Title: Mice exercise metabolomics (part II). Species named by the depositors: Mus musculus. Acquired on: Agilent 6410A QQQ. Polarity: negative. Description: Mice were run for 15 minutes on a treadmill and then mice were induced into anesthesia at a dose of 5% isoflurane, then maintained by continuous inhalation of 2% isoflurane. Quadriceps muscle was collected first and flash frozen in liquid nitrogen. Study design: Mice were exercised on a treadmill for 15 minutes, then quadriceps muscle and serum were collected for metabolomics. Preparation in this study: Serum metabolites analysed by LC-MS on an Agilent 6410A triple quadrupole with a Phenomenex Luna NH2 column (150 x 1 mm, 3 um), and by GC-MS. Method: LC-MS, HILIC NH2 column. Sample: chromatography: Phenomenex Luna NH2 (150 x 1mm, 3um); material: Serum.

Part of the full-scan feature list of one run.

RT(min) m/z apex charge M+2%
28.89 430.976 7.1e2 - -
28.89 1033.987 6.6e2 - -
28.90 155.953 8.7e2 - -
28.90 394.979 7.8e2 - -
28.92 197.812 1.8e3 - -
28.92 417.078 1.5e3 - -
28.92 136.943 1.4e3 - -
28.94 177.044 1.5e3 - -
28.94 487.285 7.8e2 - -
28.94 160.848 6.6e2 - -
28.95 227.209 1.6e3 - -
28.95 263.059 1.1e3 - -
28.95 396.870 9.1e2 - -
28.95 337.904 8.6e2 - -
28.95 241.224 8.2e2 - -
28.95 185.161 7.0e2 - -
28.97 250.984 7.8e2 - -
28.97 156.949 7.4e2 - -
28.97 293.184 7.2e2 - -
28.99 289.910 8.6e2 - -
29.00 157.130 1.9e3 - -
29.02 171.143 1.9e3 - -
29.02 257.929 1.1e3 - -
29.02 292.893 1.1e3 - -
29.02 350.864 8.8e2 - -
29.04 134.899 2.0e3 - -
29.04 143.112 1.5e3 - -
29.04 130.996 9.4e2 - -
29.04 198.957 7.0e2 - -
29.05 310.907 1.1e3 - -
29.05 230.993 8.0e2 - -
29.07 274.056 1.1e3 - -
29.07 487.287 7.6e2 - -
29.07 253.015 6.7e2 - -
29.09 177.050 1.1e3 - -
29.09 116.935 7.1e2 - -
29.10 594.964 7.4e2 - -
29.12 197.815 1.7e3 - -
29.12 257.933 1.0e3 - -
29.12 276.939 6.7e2 - -
29.14 199.809 9.9e2 - -
29.14 273.889 6.6e2 - -
29.15 211.935 9.5e2 - -
29.15 366.890 7.6e2 - -
29.22 208.079 1.9e3 - -
29.22 325.024 1.6e3 - -
29.22 115.083 1.2e3 - -
29.22 129.095 8.3e2 - -
29.22 255.830 8.3e2 - -
29.22 136.898 7.6e2 - -
29.24 195.042 6.9e2 - -
29.25 364.895 1.4e3 - -
29.25 162.846 8.2e2 - -
29.25 271.095 6.9e2 - -
29.25 195.912 6.6e2 - -
29.27 143.116 1.5e3 - -
29.27 219.850 6.7e2 - -
29.29 199.174 1.3e3 - -
29.29 174.963 1.1e3 - -
29.29 274.887 7.5e2 - -
29.29 198.962 6.7e2 - -
29.30 208.076 1.9e3 - -
29.30 134.899 1.7e3 - -
29.30 177.045 1.1e3 - -
29.30 263.063 9.0e2 - -
29.30 275.108 7.7e2 - -
29.32 193.060 1.8e3 - -
29.32 314.914 1.1e3 - -
29.32 234.008 1.1e3 - -
29.32 241.222 7.9e2 - -
29.34 345.096 7.9e2 - -
29.34 335.908 7.7e2 - -
29.34 190.024 7.5e2 - -
29.35 171.145 1.9e3 - -
29.35 209.938 1.6e3 - -
29.35 330.982 1.0e3 - -
29.35 280.989 1.0e3 - -
29.35 494.973 9.0e2 - -
29.35 380.982 7.6e2 - -
29.39 259.927 7.6e2 - -
29.39 430.977 7.0e2 - -
29.39 257.824 6.8e2 - -
29.40 257.927 8.4e2 - -
29.40 180.995 8.1e2 - -
29.40 250.984 7.2e2 - -
29.42 314.909 1.2e3 - -
29.42 364.892 1.1e3 - -
29.42 248.047 1.1e3 - -
29.42 173.960 1.1e3 - -
29.42 284.272 8.0e2 - -
29.42 130.995 6.7e2 - -
29.42 286.105 6.6e2 - -
29.44 230.990 1.2e3 - -
29.44 332.919 8.9e2 - -
29.45 196.906 9.8e2 - -
29.45 313.916 6.9e2 - -
29.47 174.959 1.3e3 - -
29.47 444.981 8.4e2 - -
29.47 341.037 6.6e2 - -
29.49 199.173 1.2e3 - -
29.49 274.057 1.1e3 - -
29.49 271.160 8.0e2 - -
29.49 124.014 7.1e2 - -
29.50 272.889 2.0e3 - -
29.52 330.921 1.7e3 - -
29.52 292.896 1.4e3 - -
29.52 234.003 7.7e2 - -
29.54 214.916 9.6e2 - -
29.54 855.981 7.3e2 - -
29.54 174.065 7.1e2 - -
29.54 268.160 6.8e2 - -
29.54 439.115 6.5e2 - -
29.57 134.897 2.0e3 - -
29.57 195.036 7.8e2 - -
29.60 311.913 7.7e2 - -
29.60 271.088 6.5e2 - -
29.64 208.073 1.7e3 - -
29.64 209.071 1.3e3 - -
29.64 160.843 7.3e2 - -
29.65 280.985 9.6e2 - -
29.65 380.977 7.4e2 - -
29.67 227.206 1.6e3 - -
29.67 130.993 8.0e2 - -
29.69 330.977 9.0e2 - -
29.69 594.966 8.3e2 - -
29.69 257.931 7.9e2 - -
29.69 444.978 7.1e2 - -
29.70 356.999 8.9e2 - -
29.70 394.979 7.6e2 - -
29.70 366.892 6.9e2 - -
29.72 209.942 1.3e3 - -
29.72 744.955 1.1e3 - -
29.72 280.993 7.0e2 - -
29.74 248.047 1.4e3 - -
29.74 196.909 8.6e2 - -
29.74 345.095 7.4e2 - -
29.75 234.928 1.7e3 - -
29.75 174.962 1.1e3 - -
29.75 332.920 1.0e3 - -
29.75 199.808 9.7e2 - -
29.75 396.867 9.1e2 - -
29.75 162.845 8.7e2 - -
29.75 326.034 8.1e2 - -
29.75 275.111 6.8e2 - -
29.77 209.073 1.0e3 - -
29.77 255.826 7.3e2 - -
29.79 263.058 1.3e3 - -
29.79 310.906 8.1e2 - -
29.80 134.898 1.7e3 - -
29.80 287.916 1.3e3 - -
29.80 330.985 1.1e3 - -
29.80 214.919 9.4e2 - -
29.80 271.089 9.3e2 - -
29.80 129.097 8.4e2 - -
29.80 280.988 7.5e2 - -
29.80 174.064 7.4e2 - -
29.80 335.907 7.3e2 - -
29.80 293.180 7.2e2 - -
29.82 325.024 1.5e3 - -
29.82 177.046 1.2e3 - -
29.82 314.911 9.3e2 - -
29.84 234.925 1.8e3 - -
29.84 115.080 1.6e3 - -
29.85 136.892 7.8e2 - -
29.85 313.910 7.1e2 - -
29.87 197.811 1.9e3 - -
29.87 171.143 1.8e3 - -
29.87 235.187 1.4e3 - -
29.87 209.070 1.1e3 - -
29.87 329.096 6.6e2 - -
29.89 136.941 1.4e3 - -
29.89 274.054 1.0e3 - -
29.89 332.919 8.7e2 - -
29.89 289.913 6.6e2 - -
29.89 435.087 6.5e2 - -
29.90 339.037 1.3e3 - -
29.90 173.964 1.1e3 - -
29.92 330.973 8.9e2 - -
29.94 160.846 9.1e2 - -
29.94 234.010 8.4e2 - -
29.95 257.933 9.2e2 - -
29.99 330.924 1.8e3 - -
29.99 173.960 9.6e2 - -
29.99 313.913 7.4e2 - -
29.99 806.992 6.7e2 - -
30.00 143.114 1.6e3 - -
30.00 274.057 1.2e3 - -
30.00 136.897 7.9e2 - -
30.00 330.087 7.5e2 - -
30.00 380.978 7.3e2 - -
30.00 544.968 6.8e2 - -
30.00 212.933 6.8e2 - -
30.00 311.913 6.6e2 - -
30.02 272.887 1.9e3 - -
30.02 195.040 8.3e2 - -
30.02 274.885 8.0e2 - -
30.02 257.823 8.0e2 - -
30.02 211.067 6.8e2 - -
30.04 310.903 9.1e2 - -
30.04 130.998 7.8e2 - -
